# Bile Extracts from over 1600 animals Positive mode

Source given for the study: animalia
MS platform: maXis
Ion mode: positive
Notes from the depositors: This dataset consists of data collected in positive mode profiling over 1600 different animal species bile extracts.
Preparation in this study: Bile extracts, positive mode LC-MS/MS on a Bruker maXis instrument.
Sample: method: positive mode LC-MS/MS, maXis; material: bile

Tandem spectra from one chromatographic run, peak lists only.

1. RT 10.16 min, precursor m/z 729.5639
135.005;0.01|147.993;0.02|158.962;0.02|200.943;0.02|216.921;0.02|226.953;0.07|326.891;0.01|352.898;0.02|422.884;0.01|658.554;0.01|659.597;0.02|685.320;0.02|685.430;0.13|686.446;0.09|687.447;0.03|727.462;0.14|727.577;0.02|729.564;1.00

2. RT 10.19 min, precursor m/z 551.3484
111.036;0.05|171.047;0.04|184.877;0.04|200.947;0.07|208.882;0.04|211.043;0.04|216.934;0.09|298.349;0.04|549.324;0.04|551.355;1.00

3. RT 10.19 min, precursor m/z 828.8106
134.999;0.05|158.961;0.18|200.951;0.15|216.919;0.45|218.916;0.21|226.948;1.00|270.981;0.08|294.936;0.12|336.927;0.06|352.887;0.18|354.894;0.07|362.926;0.10|404.910;0.06|420.847;0.08|420.886;0.21|422.867;0.05|430.909;0.11|488.863;0.06

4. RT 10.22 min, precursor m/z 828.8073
158.960;0.16|174.982;0.05|200.923;0.05|200.949;0.12|216.872;0.05|216.915;0.25|218.920;0.06|226.948;1.00|270.985;0.10|294.913;0.05|294.950;0.05|352.894;0.22|354.886;0.04|362.923;0.16|420.842;0.06|420.878;0.07|422.877;0.09|430.922;0.11

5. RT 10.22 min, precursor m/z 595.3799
158.959;0.19|190.971;0.07|200.951;0.10|226.950;0.15|274.938;0.04|282.277;0.06|595.381;1.00

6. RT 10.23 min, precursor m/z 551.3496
177.069;0.03|200.944;0.04|208.894;0.04|213.014;0.05|216.918;0.05|218.907;0.04|425.205;0.04|549.330;0.04|551.348;1.00

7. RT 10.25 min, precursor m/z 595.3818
158.960;0.36|190.921;0.06|200.953;0.13|223.054;0.07|226.908;0.09|226.950;0.29|287.140;0.06|311.292;0.09|312.272;0.05|352.909;0.05|593.481;0.07|595.377;1.00

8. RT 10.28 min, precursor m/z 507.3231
128.041;0.05|134.997;0.07|158.962;0.08|175.038;0.05|216.921;0.06|242.840;0.05|243.114;0.08|421.216;0.05|438.198;0.07|505.335;0.05|507.328;1.00

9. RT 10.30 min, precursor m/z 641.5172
135.001;0.04|174.957;0.04|176.053;0.04|200.922;0.07|200.949;0.15|216.922;0.09|218.915;0.04|226.950;0.08|233.917;0.05|243.943;0.04|265.278;0.05|311.304;0.08|312.019;0.04|312.280;0.04|336.923;0.04|553.270;0.03|639.412;0.85|641.510;1.00

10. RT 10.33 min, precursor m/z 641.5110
132.001;0.04|158.959;0.05|159.039;0.05|176.032;0.04|200.951;0.16|216.924;0.06|226.933;0.09|226.959;0.06|270.980;0.04|283.269;0.08|284.265;0.04|311.002;0.04|311.288;0.10|378.902;0.03|437.175;0.04|639.403;0.94|639.597;0.06|641.510;1.00

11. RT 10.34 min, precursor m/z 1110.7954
135.002;0.09|158.961;0.17|200.897;0.06|216.922;0.08|226.948;1.00|294.934;0.13|336.933;0.09|352.899;0.08|362.884;0.09|362.923;0.32|404.869;0.07|420.879;0.06|430.914;0.48|431.927;0.06|498.843;0.06|498.897;0.20|566.883;0.13|634.878;0.08

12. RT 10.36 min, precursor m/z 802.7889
134.999;0.11|158.958;0.25|175.028;0.04|194.024;0.04|200.911;0.05|200.943;0.16|202.976;0.05|216.922;0.14|226.950;1.00|256.957;0.05|260.950;0.07|270.980;0.08|294.930;0.05|310.921;0.04|336.924;0.05|362.922;0.18|430.924;0.08|498.896;0.06
